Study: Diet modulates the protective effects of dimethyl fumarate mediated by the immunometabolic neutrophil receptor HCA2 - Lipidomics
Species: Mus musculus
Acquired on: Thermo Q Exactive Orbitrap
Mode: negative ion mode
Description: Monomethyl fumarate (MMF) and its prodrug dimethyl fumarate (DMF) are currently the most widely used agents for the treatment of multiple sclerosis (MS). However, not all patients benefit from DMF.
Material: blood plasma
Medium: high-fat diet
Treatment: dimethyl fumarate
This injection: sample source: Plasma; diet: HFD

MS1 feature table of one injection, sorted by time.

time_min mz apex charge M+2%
17.80 854.6337 5.0e4 1 -
17.83 936.7512 6.8e4 1 -
17.86 963.7672 5.1e4 1 -
17.88 680.6599 8.5e4 1 -
17.88 1036.7790 7.8e4 1 -
17.88 810.6431 6.1e4 - -
17.88 1035.7700 5.6e4 - -
17.88 848.6810 4.4e4 1 -
17.93 836.6574 2.3e5 1 16
17.93 726.6663 9.5e4 1 -
17.93 1024.7700 4.5e4 1 -
17.93 904.6458 3.9e4 1 -
17.93 716.6369 3.9e4 - -
17.95 738.6641 3.0e5 1 -
17.95 708.6528 2.2e5 1 23
17.95 1344.2755 1.9e5 1 52
17.95 1334.2457 1.9e5 1 73
17.95 874.6937 1.3e5 1 21
17.95 776.5760 1.2e5 1 61
17.95 728.5582 9.7e4 1 97
17.95 694.5746 8.4e4 - -
17.95 748.8481 8.0e4 - -
17.95 1351.1784 5.4e4 1 -
17.95 748.5558 5.0e4 - -
17.95 676.8005 4.6e4 - -
17.95 871.6686 3.9e4 - -
17.95 1244.0518 3.2e4 1 -
17.99 793.5547 4.1e5 1 16
17.99 783.5260 3.0e5 1 35
17.99 762.6249 2.5e5 1 11
17.99 810.5368 2.4e5 1 104
17.99 776.5441 1.8e5 1 -
17.99 942.8142 1.3e5 1 38
17.99 814.5323 1.1e5 1 -
17.99 808.6156 9.5e4 1 -
17.99 771.6653 6.1e4 1 -
17.99 807.5709 4.7e4 1 -
17.99 773.4967 4.4e4 1 -
17.99 1074.7741 4.2e4 1 -
17.99 392.3905 4.0e4 - -
17.99 1072.7567 3.8e4 1 -
17.99 707.6147 3.4e4 1 -
17.99 744.7887 3.2e4 - -
18.01 924.7104 1.6e5 1 22
18.01 1085.7835 4.8e4 1 64
18.03 1004.7731 1.3e5 1 -
18.06 884.7233 1.3e5 1 18
18.06 838.7180 4.3e4 1 -
18.06 976.7775 3.3e4 - -
18.06 974.7646 3.3e4 1 -
18.10 890.6911 1.2e5 1 18
18.10 887.7280 1.1e5 1 18
18.10 812.6593 1.1e5 1 17
18.10 1030.7915 4.6e4 1 -
18.18 916.7087 1.5e5 1 19
18.18 980.7776 6.9e4 1 -
18.18 984.6975 3.2e4 1 -
18.24 988.7824 3.2e5 - -
18.24 1148.7568 4.1e4 1 -
18.26 1012.7817 3.9e5 1 -
18.26 1080.7685 8.1e4 1 -
18.26 939.6779 4.4e4 1 -
18.26 1216.7431 3.7e4 1 63
18.30 725.6470 1.1e5 - -
18.30 900.7138 7.6e4 1 16
18.30 1011.7699 3.8e4 - -
18.32 650.6505 3.5e5 1 11
18.32 686.6277 2.2e5 1 35
18.32 713.6467 2.2e5 1 12
18.32 1038.7950 1.2e5 1 -
18.35 696.6563 6.1e5 1 12
18.35 868.7461 2.0e5 1 19
18.35 885.7366 6.1e4 1 -
18.35 666.6457 5.3e4 1 -
18.35 858.7185 4.9e4 - -
18.38 740.6828 7.0e4 1 -
18.40 862.6153 1.1e5 1 17
18.40 694.6762 7.3e4 1 -
18.40 879.6060 5.1e4 1 28
18.44 986.8006 4.9e4 1 -
18.44 985.8015 4.4e4 - -
18.44 940.5581 3.5e4 1 -
18.47 1151.8211 9.8e4 1 35
18.47 1164.9619 3.8e4 - -
18.50 708.6562 5.1e5 1 13
18.50 662.6503 2.7e5 1 12
18.50 698.6274 1.9e5 1 32
18.50 1056.7680 1.8e5 1 29
18.50 725.6465 1.6e5 1 -
18.50 1011.8205 1.2e5 1 -
18.50 1124.7556 9.5e4 1 35
18.50 938.7618 7.8e4 1 -
18.50 1192.7441 7.2e4 1 36
18.50 1260.7293 6.1e4 1 37
18.50 1037.7853 6.0e4 - -
18.50 1328.7172 4.6e4 1 37
18.50 1396.7043 3.7e4 1 42
18.53 1082.7827 5.1e4 1 -
18.53 1464.6931 3.7e4 1 -
18.57 1014.7962 2.7e5 1 -
18.57 844.7468 7.0e4 1 -
18.64 1010.8399 9.3e4 - -
18.67 964.7821 1.2e5 1 -
18.67 743.6051 3.7e4 - -
18.71 991.7987 9.0e4 - -
18.74 868.7479 5.4e4 1 -
18.83 814.6768 4.1e4 1 -
18.83 1032.8126 4.1e4 1 56
18.86 680.6624 1.3e5 1 -
18.90 505.5031 7.2e4 1 -
18.90 1165.9617 3.5e4 - -
18.95 738.7033 3.5e4 - -
18.99 722.6723 9.4e4 1 -
18.99 734.8323 8.3e4 1 -
18.99 816.8361 5.3e4 1 -
18.99 676.6662 4.7e4 1 -
18.99 884.8241 4.3e4 - -
18.99 952.8117 3.9e4 - -
18.99 938.7973 3.8e4 - -
19.04 1040.8115 1.4e5 1 -
19.04 731.6040 5.7e4 1 -
19.04 700.4816 4.6e4 1 -
19.04 672.4148 3.2e4 1 -
19.09 676.4006 1.9e5 1 36
19.09 686.4293 1.7e5 1 12
19.09 648.3694 1.3e5 1 37
19.09 658.3983 1.2e5 1 -
19.09 704.4322 1.1e5 1 -
19.09 714.4609 9.9e4 1 14
19.09 732.4637 5.9e4 - -
19.09 742.4925 5.9e4 1 -
19.09 1136.9311 5.1e4 1 -
19.09 1108.8986 4.0e4 1 39
19.09 700.4455 3.7e4 1 33
19.15 802.8205 5.7e4 1 -
19.15 870.8084 4.7e4 - -
19.15 902.7277 3.5e4 1 -
19.19 820.7462 5.0e4 1 -
19.19 666.3709 4.8e4 1 -
19.19 706.4304 4.3e4 - -
19.19 760.4948 3.7e4 - -
19.19 733.4667 3.6e4 - -
19.22 1042.8262 1.1e5 1 -
19.22 896.7784 5.1e4 1 -
19.22 846.7615 4.6e4 1 -
19.22 809.8554 3.2e4 1 -
19.25 1016.8119 3.5e5 1 -
19.25 850.8237 7.6e4 1 38
19.25 1084.7986 7.4e4 1 -
19.25 918.7213 4.4e4 1 28
19.25 1152.7872 4.3e4 1 44
19.25 1220.7741 3.9e4 1 -
19.25 962.7165 3.6e4 1 -
19.29 966.7910 7.1e4 1 -
19.29 1447.9706 3.5e4 1 46
19.29 1000.8140 3.3e4 - -
19.34 768.7132 3.5e4 - -
19.38 394.8922 1.2e5 - -
19.38 666.8448 1.1e5 1 16
19.38 530.8681 8.5e4 - -
19.38 680.8601 7.5e4 - -
19.38 1013.8304 6.8e4 1 25
19.38 428.0702 3.8e4 - -
19.38 1040.8559 3.7e4 - -
19.38 1039.8519 3.3e4 - -
19.43 999.7247 1.8e5 1 23
19.43 598.8563 1.4e5 1 13
19.43 992.8099 9.4e4 1 -
19.43 612.8718 8.3e4 - -
19.43 988.7286 6.4e4 1 -
19.43 408.9078 6.0e4 - -
19.43 544.8833 5.4e4 - -
19.43 462.8798 4.3e4 - -
19.43 1091.8821 3.3e4 - -
19.43 476.8947 3.2e4 - -
19.43 968.8029 3.2e4 1 -
19.47 1019.8297 9.0e4 1 -
19.47 565.5584 3.5e4 - -
19.52 738.8921 2.3e5 - -
19.52 698.8759 6.4e4 - -
19.52 752.9068 5.5e4 - -
19.52 766.8641 5.1e4 - -
19.52 820.8951 4.8e4 - -
19.52 932.8272 4.7e4 - -
19.52 762.8565 4.6e4 - -
19.52 694.8678 4.3e4 - -
19.52 888.8833 4.3e4 - -
19.52 768.9037 4.1e4 - -
19.52 830.8449 3.9e4 - -
19.52 712.8915 3.2e4 - -
19.56 724.8760 4.5e5 - -
19.56 792.8639 3.1e5 1 8
19.56 860.8527 2.1e5 1 -
19.56 806.8799 1.7e5 1 -
19.56 928.8405 1.5e5 - -
19.56 874.8681 1.4e5 1 -
19.56 714.8476 1.3e5 - -
19.56 942.8554 1.1e5 - -
19.56 996.8275 1.1e5 - -
19.56 782.8352 1.0e5 - -
19.56 918.8120 7.6e4 - -
19.56 728.8627 6.9e4 - -
19.56 1064.8158 6.8e4 - -
19.56 796.8511 5.5e4 - -
19.56 864.8396 5.2e4 - -
19.56 700.9152 5.2e4 - -
19.56 1117.8927 4.6e4 1 -
19.56 956.8720 4.4e4 - -
19.56 784.8334 4.2e4 - -
19.56 834.8540 3.7e4 - -
19.56 1132.8036 3.7e4 - -
19.56 714.9303 3.6e4 - -
19.56 836.8892 3.5e4 - -
19.56 898.8342 3.5e4 - -
19.56 646.9422 3.5e4 - -
19.56 704.8199 3.3e4 - -
19.56 636.8306 3.3e4 - -
19.56 782.9176 3.3e4 - -
19.56 772.8088 3.3e4 - -
19.61 994.8236 5.7e4 1 -
19.61 1054.7848 3.2e4 - -
19.70 534.9269 3.5e5 - -
19.70 452.9236 3.4e5 1 4
19.70 384.9359 1.5e5 - -
19.70 1044.8391 1.2e5 1 -
19.70 632.9267 7.5e4 1 -
19.70 398.9514 3.6e4 - -
19.70 619.9063 3.5e4 - -
19.70 330.9638 3.4e4 - -
19.70 469.9135 3.4e4 - -
19.74 656.8880 6.4e5 1 5
19.74 602.9151 4.3e5 - -
19.74 316.9480 1.6e5 - -
19.74 862.6865 1.4e5 1 -
19.74 562.8995 4.6e4 - -
19.74 582.8826 3.4e4 - -
19.79 578.8706 2.2e5 - -
19.79 510.8822 1.8e5 - -
19.79 646.8592 1.8e5 - -
19.79 605.8908 9.4e4 1 -
19.79 660.8747 7.2e4 - -
19.79 630.8882 7.0e4 - -
19.79 684.9185 6.4e4 - -
19.79 725.8804 6.1e4 1 -
19.79 648.8564 6.0e4 - -
19.79 496.9502 5.5e4 - -
19.79 716.8449 4.9e4 - -
19.79 741.8676 4.8e4 - -
19.79 837.0796 3.9e4 - -
19.79 568.8409 3.6e4 - -
19.79 604.8725 3.4e4 - -
19.83 524.8980 5.5e4 - -
19.83 442.8947 4.7e4 - -
19.88 533.5310 6.5e4 - -
19.88 1070.8522 4.8e4 1 -
19.93 976.8366 1.1e5 1 -
19.93 924.8029 4.0e4 1 -
19.97 466.9390 1.4e5 - -
19.97 1092.9039 1.2e5 - -
19.97 973.7519 4.5e4 - -
20.01 1066.8890 1.4e5 1 34
20.01 1118.9219 5.0e4 - -
20.01 1134.8761 3.7e4 1 -
20.01 990.7421 3.2e4 1 -
20.05 616.9303 9.1e4 1 -
20.05 1046.8533 7.3e4 1 26
20.05 580.8678 6.8e4 - -
20.05 701.1022 6.8e4 1 -
20.05 603.9182 5.4e4 1 -
20.05 769.0907 4.9e4 - -
20.05 535.9300 3.9e4 - -
20.10 670.9037 3.0e5 1 5
20.10 592.8861 8.9e4 - -
20.10 537.9023 8.3e4 - -
20.10 564.9383 7.8e4 - -
20.10 1078.8315 6.1e4 - -
20.10 673.8794 6.1e4 1 -
20.10 548.9426 5.9e4 - -
20.10 512.8791 5.6e4 - -
20.10 626.8778 4.5e4 - -
20.10 590.9037 4.5e4 - -
20.10 1146.8188 3.9e4 - -
20.10 558.8881 3.6e4 - -
20.10 972.8616 3.4e4 - -
20.14 1119.9069 2.1e5 1 -
20.14 1187.8940 6.0e4 1 -
20.14 1425.9806 5.2e4 1 -
20.14 1323.8664 3.2e4 1 -
20.19 1093.8941 1.6e5 1 29
20.19 1451.9947 6.0e4 1 -
20.19 1022.8522 4.5e4 1 67
20.19 1161.8818 4.4e4 1 25
20.19 1399.9643 3.6e4 1 -
20.24 949.7517 5.5e4 1 -
20.24 1002.8517 4.8e4 1 -
20.24 519.1497 3.4e4 - -
20.24 1145.9205 3.1e4 - -
20.28 1080.9041 5.8e4 - -
20.37 925.7512 1.1e5 1 24
20.37 1390.0514 1.1e5 1 33
20.37 899.7356 6.5e4 - -
20.37 438.0982 6.0e4 - -
20.37 975.7663 4.1e4 1 -
20.37 352.8535 4.0e4 - -
20.37 366.8690 3.2e4 - -
20.42 978.8504 5.1e5 1 -
20.42 593.5888 4.3e4 1 -
20.42 1081.8957 3.8e4 1 -
20.46 952.8354 4.8e5 1 -
20.46 1401.9785 3.6e4 1 -
20.50 1107.9069 6.5e4 1 30
20.50 1162.9070 5.0e4 - -
20.50 902.8187 3.7e4 1 -
20.50 942.8057 3.4e4 1 107
20.50 969.8258 3.3e4 1 -
20.50 1015.8338 3.3e4 - -
20.55 656.8859 5.0e5 1 5
20.55 602.9138 4.0e5 1 4
20.55 724.8734 2.9e5 1 -
20.55 928.8357 2.8e5 1 -
20.55 670.9016 2.5e5 1 -
20.55 578.8693 1.9e5 1 28
20.55 792.8608 1.8e5 - -
20.55 510.8814 1.6e5 - -
20.55 738.8891 1.6e5 - -
20.55 646.8571 1.5e5 1 30
20.55 378.1533 1.3e5 1 -
20.55 384.9353 1.3e5 - -
20.55 860.8486 1.2e5 - -
20.55 806.8764 1.1e5 1 -
20.55 714.8445 1.1e5 - -
20.55 565.1258 1.0e5 1 -
20.55 1427.9950 9.2e4 1 -
20.55 1454.0091 8.4e4 1 -
20.55 633.1136 8.1e4 - -
20.55 537.9009 7.9e4 - -
20.55 592.8849 7.4e4 - -
20.55 605.8890 7.0e4 - -
20.55 564.9368 6.8e4 - -
20.55 701.1012 6.7e4 - -
20.55 616.9292 6.6e4 - -
20.55 782.8320 6.1e4 - -
20.55 548.9419 5.8e4 - -
20.55 660.8728 5.6e4 - -
20.55 524.8972 5.6e4 - -
20.55 684.9165 5.3e4 - -
20.55 1010.8380 5.1e4 - -
20.55 632.9247 5.0e4 - -
20.55 728.8598 4.7e4 - -
20.55 769.0888 4.7e4 1 -
20.55 496.9492 4.7e4 - -
20.55 630.8864 4.4e4 - -
20.55 850.8200 4.4e4 - -
20.55 442.8940 4.4e4 - -
20.55 837.0765 4.1e4 - -
20.55 598.8533 4.0e4 - -
20.55 535.9292 3.9e4 1 -
20.55 700.9121 3.9e4 - -
20.55 562.8986 3.8e4 - -
20.55 698.8738 3.8e4 - -
20.55 945.8285 3.7e4 - -
20.55 796.8477 3.5e4 - -
20.55 864.8360 3.3e4 - -
20.55 741.8639 3.2e4 - -
20.59 1121.9216 4.2e5 1 28
20.59 497.1388 1.0e5 - -
20.59 429.1508 9.4e4 1 -
20.59 998.8767 7.0e4 - -
20.59 1257.8950 6.9e4 1 -
20.59 918.8071 5.5e4 1 -
20.59 1325.8822 5.1e4 1 -
20.59 1393.8690 4.3e4 1 -
20.59 353.2009 3.1e4 - -
20.64 1189.9090 1.2e5 1 -
20.64 1163.8949 9.5e4 1 31
20.64 1231.8797 5.2e4 1 32
20.64 409.3114 4.1e4 - -
20.64 1299.8656 3.3e4 1 -
20.68 966.8506 3.3e5 1 22
20.68 1069.8894 5.3e4 1 29
20.68 1147.9368 4.2e4 1 -
20.73 1095.9076 3.6e5 1 28
20.73 951.7660 5.1e4 - -
20.73 977.7817 3.2e4 - -
20.77 1053.8857 1.8e5 - -
20.77 927.7664 1.4e5 - -
20.77 1004.8657 8.1e4 1 -
20.77 943.8538 7.0e4 - -
20.81 293.1759 2.1e5 1 -
20.81 1430.0067 5.8e4 1 45
20.86 930.8505 1.9e5 1 -
20.86 904.8352 1.4e5 1 22
20.86 1456.0248 9.0e4 1 46
20.86 961.7877 6.6e4 1 -
20.86 393.1720 3.5e4 - -
20.90 325.1848 1.9e5 - -
20.90 339.2004 1.1e5 - -
20.90 970.8367 1.0e5 1 -
20.90 997.8590 5.3e4 - -
20.90 621.6196 4.5e4 1 -
